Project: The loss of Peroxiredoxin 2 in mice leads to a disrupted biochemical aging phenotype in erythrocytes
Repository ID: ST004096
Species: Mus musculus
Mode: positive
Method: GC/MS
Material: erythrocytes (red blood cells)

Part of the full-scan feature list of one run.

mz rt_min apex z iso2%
74.2 14.73 3.3e6 - -
160.2 14.73 3.2e6 - -
83.1 14.73 3.2e6 1 27
255.3 14.73 3.1e6 1 12
117.1 14.73 3.0e6 - -
163.2 14.73 2.6e6 - -
146.2 14.73 2.6e6 - -
149.2 14.73 2.4e6 - -
173.2 14.73 2.3e6 - -
217.3 14.73 2.2e6 - -
144.2 14.73 2.1e6 - -
203.2 14.73 2.1e6 - -
94.1 14.73 2.0e6 - -
132.1 14.73 2.0e6 - -
118.1 14.73 2.0e6 - -
148.2 14.73 1.9e6 - -
275.3 14.73 1.9e6 1 6
122.2 14.73 1.7e6 - -
157.2 14.73 1.7e6 - -
106.1 14.73 1.7e6 - -
327.4 14.73 1.7e6 - -
111.1 14.73 1.6e6 - -
215.3 14.73 1.6e6 - -
77.1 14.73 1.6e6 - -
175.2 14.73 1.5e6 - -
134.2 14.73 1.5e6 - -
199.2 14.73 1.5e6 - -
233.3 14.73 1.4e6 - -
185.2 14.73 1.4e6 - -
155.1 14.73 1.3e6 - -
92.1 14.73 1.3e6 - -
189.2 14.73 1.3e6 - -
201.3 14.73 1.3e6 - -
162.2 14.73 1.3e6 - -
177.2 14.73 1.2e6 - -
214.3 14.73 1.2e6 - -
187.2 14.73 1.2e6 - -
116.1 14.73 1.2e6 - -
171.2 14.73 1.2e6 - -
80.1 14.73 1.2e6 - -
115.1 14.73 1.2e6 - -
246.3 14.73 1.1e6 - -
191.2 14.73 1.1e6 - -
174.2 14.73 1.0e6 - -
227.2 14.73 9.3e5 - -
68.2 14.73 9.0e5 - -
273.3 14.73 8.5e5 - -
229.3 14.73 7.9e5 1 -
254.3 14.73 7.6e5 - -
216.3 14.73 7.4e5 - -
104.1 14.73 7.2e5 - -
172.2 14.73 7.1e5 - -
169.2 14.73 7.0e5 - -
141.1 14.73 7.0e5 - -
197.2 14.73 6.7e5 - -
156.2 14.73 6.5e5 - -
202.2 14.73 6.3e5 - -
196.2 14.73 6.1e5 - -
209.2 14.73 6.0e5 - -
183.2 14.73 5.9e5 - -
101.1 14.73 5.8e5 - -
211.3 14.73 5.6e5 - -
241.2 14.73 5.6e5 - -
53.1 14.73 4.9e5 - -
61.0 14.73 4.6e5 - -
299.2 14.73 4.2e5 - -
324.8 14.73 4.1e5 - -
313.3 14.73 4.0e5 - -
54.2 14.73 4.0e5 - -
89.1 14.73 4.0e5 - -
300.3 14.73 4.0e5 - -
182.2 14.73 3.7e5 - -
244.8 14.73 3.6e5 - -
184.2 14.73 3.5e5 - -
457.5 14.73 3.5e5 - -
191.2 14.93 3.7e5 - -
206.2 14.94 3.6e5 - -
72.5 15.12 4.0e5 - -
206.3 15.41 3.8e5 - -
341.1 15.45 4.8e5 - -
206.4 15.49 4.7e5 - -
72.5 15.50 4.2e5 - -
206.3 15.69 4.7e5 - -
206.2 15.88 3.8e5 - -
311.3 15.89 4.0e5 - -
72.4 16.12 3.5e5 - -
311.3 16.38 1.4e6 1 8
206.1 16.48 3.6e5 - -
72.5 16.52 3.9e5 - -
206.2 16.59 3.8e5 - -
206.3 17.05 3.5e5 - -
280.7 17.11 3.9e5 - -
206.6 17.21 7.2e5 - -
206.1 17.34 3.8e5 - -
206.3 17.36 3.5e5 - -
311.4 17.40 4.2e5 1 14
206.4 17.44 3.7e5 - -
72.5 17.48 4.2e5 - -
206.3 17.52 3.8e5 - -
206.5 17.95 9.2e5 - -
